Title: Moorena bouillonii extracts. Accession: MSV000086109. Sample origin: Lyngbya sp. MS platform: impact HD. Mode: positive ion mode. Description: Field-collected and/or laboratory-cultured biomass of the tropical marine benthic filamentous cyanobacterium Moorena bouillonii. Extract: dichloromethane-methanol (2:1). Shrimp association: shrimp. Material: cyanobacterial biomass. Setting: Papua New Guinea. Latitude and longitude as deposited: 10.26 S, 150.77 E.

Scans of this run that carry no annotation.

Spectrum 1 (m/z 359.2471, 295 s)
strong (>30%): 105.041 359.246
medium (5-30%): 95.055 103.025 109.072 121.075 122.070
weak (<5%): 79.021 106.046 117.044 119.060 131.060 165.143

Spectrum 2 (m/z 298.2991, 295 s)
strong (>30%): 228.216 298.299
medium (5-30%): 229.218
weak (<5%): 88.044 95.055 102.062 116.080 158.134

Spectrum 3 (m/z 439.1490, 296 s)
strong (>30%): 100.083 121.075 299.120 366.158 367.191 402.134 403.171
medium (5-30%): 81.037 95.056 105.042 107.057 109.037 109.073 114.100 123.053 123.089 133.075 145.078 147.093 149.108 154.009 182.045 189.145 208.061 219.156 221.051 261.172 301.119 317.134 319.132 368.188 369.189 381.270 404.130 405.168 437.316

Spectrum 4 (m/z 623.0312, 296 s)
strong (>30%): 477.986 540.004 558.015 623.031
medium (5-30%): 289.931 331.944 351.951 393.964 413.970 415.966 455.983 457.977 475.989 541.005
weak (<5%): 269.923 287.936 290.915 291.928 329.946 333.939 353.947 373.957 559.018

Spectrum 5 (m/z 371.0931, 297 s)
strong (>30%): 266.986 268.966 284.997 299.049
medium (5-30%): 73.013 86.029 91.027 149.021 151.088 167.034 267.984 269.965 270.960 281.039 282.037 283.017 285.998 286.994 300.050 301.047 303.009 355.061
weak (<5%): 121.074 151.001 225.027 250.955

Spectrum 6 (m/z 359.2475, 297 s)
strong (>30%): 105.041
medium (5-30%): 106.044 122.070 359.247

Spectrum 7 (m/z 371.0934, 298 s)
strong (>30%): 266.987 268.966 284.997 299.050
medium (5-30%): 73.014 91.026 149.023 167.034 169.012 250.954 267.985 269.965 281.039 283.019 285.998 286.995 300.050 301.047 303.006 355.062
weak (<5%): 225.028 265.008 284.016

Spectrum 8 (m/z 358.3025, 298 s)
strong (>30%): 105.041
medium (5-30%): 106.045 122.069 358.301

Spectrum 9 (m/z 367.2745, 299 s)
strong (>30%): 266.985 268.964 284.996 299.051 367.274
medium (5-30%): 73.013 81.038 86.029 91.027 95.056 107.058 109.035 109.072 123.089 135.093 149.024 149.110 167.032 169.013 281.039 283.018 303.010 319.218 355.059 365.270
weak (<5%): 111.016 137.034 137.109 157.081 181.063 225.024

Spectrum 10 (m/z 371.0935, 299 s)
strong (>30%): 266.986 268.966 284.997 299.050
medium (5-30%): 73.013 91.027 149.022 167.033 225.027 267.986 269.965 281.038 283.018 285.998 286.995 300.051 303.010 355.060
weak (<5%): 169.013 270.963 301.048

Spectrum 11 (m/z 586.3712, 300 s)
strong (>30%): 526.348 586.370
medium (5-30%): 224.148 527.352
weak (<5%): 225.152 412.278 528.356

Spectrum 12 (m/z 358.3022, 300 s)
strong (>30%): 105.042
medium (5-30%): 81.039 106.044 122.070 358.302

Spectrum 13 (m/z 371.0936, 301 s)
strong (>30%): 73.013 266.986 284.997 299.050
medium (5-30%): 91.027 149.021 167.034 267.986 268.966 269.964 281.039 283.018 285.998 286.993 300.050 303.008 355.061
weak (<5%): 169.014 225.026 250.953 265.007 270.961 301.047

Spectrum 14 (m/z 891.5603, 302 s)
strong (>30%): 181.014 206.134 213.007 224.147 306.155 333.240 334.227 418.250 576.336 577.341 608.325 621.336 622.339 623.350 891.558
medium (5-30%): 237.082 269.074 277.177 278.159 293.112 376.201 381.165 391.213 405.238 420.255 489.289 503.305 519.305 520.271 533.282 547.298 575.326 593.341 605.343 845.550 846.555

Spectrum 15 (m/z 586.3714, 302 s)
strong (>30%): 526.348 586.370
medium (5-30%): 224.147 412.279 527.351
weak (<5%): 225.151 528.357 558.016

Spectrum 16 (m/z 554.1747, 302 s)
strong (>30%): 223.047 225.027 284.998 299.050 355.061 356.062
medium (5-30%): 73.013 207.014 224.048 226.027 227.023 266.986 281.039 282.039 285.998 286.995 300.051 301.048 303.008 357.058 359.020 371.093 372.095
weak (<5%): 267.985 268.969 297.070 373.080

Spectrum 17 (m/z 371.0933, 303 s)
strong (>30%): 73.013 266.985 268.966 284.997 299.050
medium (5-30%): 91.026 149.021 167.033 169.012 225.026 250.954 267.986 269.966 270.964 281.038 283.018 285.999 286.994 300.051 303.008 355.061
weak (<5%): 151.002 284.018 301.046

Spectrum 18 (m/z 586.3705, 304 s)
strong (>30%): 526.348 586.370
medium (5-30%): 224.148 225.150 458.325 527.352 528.355
weak (<5%): 412.279 413.283 529.371 558.017

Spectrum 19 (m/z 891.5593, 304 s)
strong (>30%): 181.015 206.134 213.007 224.148 306.156 334.225 418.251 576.335 608.328 621.336 622.339 623.349 845.552 891.560
medium (5-30%): 109.993 225.151 237.082 251.062 269.074 277.176 293.111 333.241 376.204 381.168 391.214 405.242 420.254 503.308 520.273 533.282 575.328 577.341 593.339 605.343 747.481 846.560

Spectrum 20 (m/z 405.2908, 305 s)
strong (>30%): 251.033 405.291
medium (5-30%): 164.997
weak (<5%): 81.037 95.055 107.056 133.076 153.047 161.110 164.018 171.097 233.022 252.037 359.244 403.257 403.308

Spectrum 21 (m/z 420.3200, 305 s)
strong (>30%): 420.321
medium (5-30%): 114.100 349.231 350.235
weak (<5%): 100.082 107.058 109.073 119.057 123.090 153.033 308.193 334.207 348.222 383.227 418.276

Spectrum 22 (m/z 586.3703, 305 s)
strong (>30%): 224.148 526.351 586.371
medium (5-30%): 225.152 412.279 458.324 527.354 558.018

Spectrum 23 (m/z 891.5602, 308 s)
strong (>30%): 181.015 206.134 224.147 306.157 334.226 576.335 608.325 621.336 622.340 623.350
medium (5-30%): 109.993 213.007 237.083 269.074 277.176 278.161 283.054 293.111 333.240 376.201 391.214 404.232 405.240 418.251 420.252 434.246 461.330 503.305 520.272 533.284 575.329 577.341 593.340 845.557 846.556 891.560

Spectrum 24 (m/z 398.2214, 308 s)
strong (>30%): 362.243 398.222
medium (5-30%): 126.011 169.035 182.043 363.246 364.244

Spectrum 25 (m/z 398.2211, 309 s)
strong (>30%): 362.243
medium (5-30%): 126.011 169.034 182.043 363.246 398.221
weak (<5%): 364.243

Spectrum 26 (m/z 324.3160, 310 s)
strong (>30%): 88.081 324.316
medium (5-30%): 71.053 81.037 83.054 85.068 93.039 95.056 97.071 107.057 114.063 121.074 142.099 156.115 170.132 184.149 198.168 212.182 226.201 240.216 254.233
weak (<5%): 139.085

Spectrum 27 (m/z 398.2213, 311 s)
strong (>30%): 362.243 398.221
medium (5-30%): 126.011 169.035 182.043 363.245
weak (<5%): 364.243

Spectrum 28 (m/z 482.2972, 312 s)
strong (>30%): 364.313 400.291
medium (5-30%): 168.044 365.317 401.295 402.288 446.318
weak (<5%): 140.047 447.322

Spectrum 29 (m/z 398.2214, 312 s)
strong (>30%): 362.243 398.221
medium (5-30%): 126.011 169.034 182.043 363.246 364.242

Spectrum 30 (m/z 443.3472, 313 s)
strong (>30%): 97.035 109.037 383.286 384.291 443.346
medium (5-30%): 81.037 95.055 107.057 109.073 110.041 119.059 121.074 123.054 123.091 124.062 133.076 135.093 145.078 147.094 148.073 149.109 159.094 161.111 173.112 175.127 177.107 185.113 187.128 189.143 191.125 201.146 299.224 313.242 364.313 365.275 414.274

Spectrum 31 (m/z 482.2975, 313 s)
strong (>30%): 364.313 400.291
medium (5-30%): 365.316 401.295 402.289 446.320
weak (<5%): 447.322

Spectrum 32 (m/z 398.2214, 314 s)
strong (>30%): 362.243 398.221
medium (5-30%): 126.011 169.034 182.043 363.246
weak (<5%): 170.041 304.198 364.243

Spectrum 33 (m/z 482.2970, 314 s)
strong (>30%): 364.313
medium (5-30%): 365.317 400.290 446.318 447.322
weak (<5%): 168.044

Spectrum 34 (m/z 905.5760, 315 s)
strong (>30%): 181.015 210.132 213.007 224.148 269.074 348.242 418.250 503.306 547.297 622.342 635.350 637.366 859.571 905.573
medium (5-30%): 109.993 206.134 220.151 237.083 292.141 306.160 307.129 347.259 405.232 434.265 490.280 491.230 504.311 517.324 534.287 590.353 591.356 607.354 619.357 636.352 761.497 860.569

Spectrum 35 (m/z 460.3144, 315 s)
strong (>30%): 364.312 392.311
medium (5-30%): 140.047 162.090 168.044 225.025 299.049 365.316 388.261 393.314 400.290 402.289 424.237
weak (<5%): 144.079 426.234 430.284

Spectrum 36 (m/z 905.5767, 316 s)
strong (>30%): 181.014 210.131 213.007 220.151 224.148 237.082 269.073 306.157 307.129 348.243 418.252 503.306 547.297 590.350 607.359 622.344 635.352 636.355 637.368 859.570 905.576
medium (5-30%): 109.993 166.062 206.133 281.085 292.139 292.177 347.258 405.228 419.254 490.285 517.324 534.291 546.360 589.344 591.357

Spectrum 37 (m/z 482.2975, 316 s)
strong (>30%): 364.313
medium (5-30%): 365.317 446.318
weak (<5%): 447.324

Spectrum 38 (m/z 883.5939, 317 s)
strong (>30%): 210.131 224.148
medium (5-30%): 211.135 225.151

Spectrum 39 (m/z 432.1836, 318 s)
strong (>30%): 396.205 432.183
medium (5-30%): 126.012 169.034 182.044 360.228 397.208 398.203
weak (<5%): 399.207

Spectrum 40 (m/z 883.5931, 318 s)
strong (>30%): 210.131 224.148
medium (5-30%): 211.134 225.152
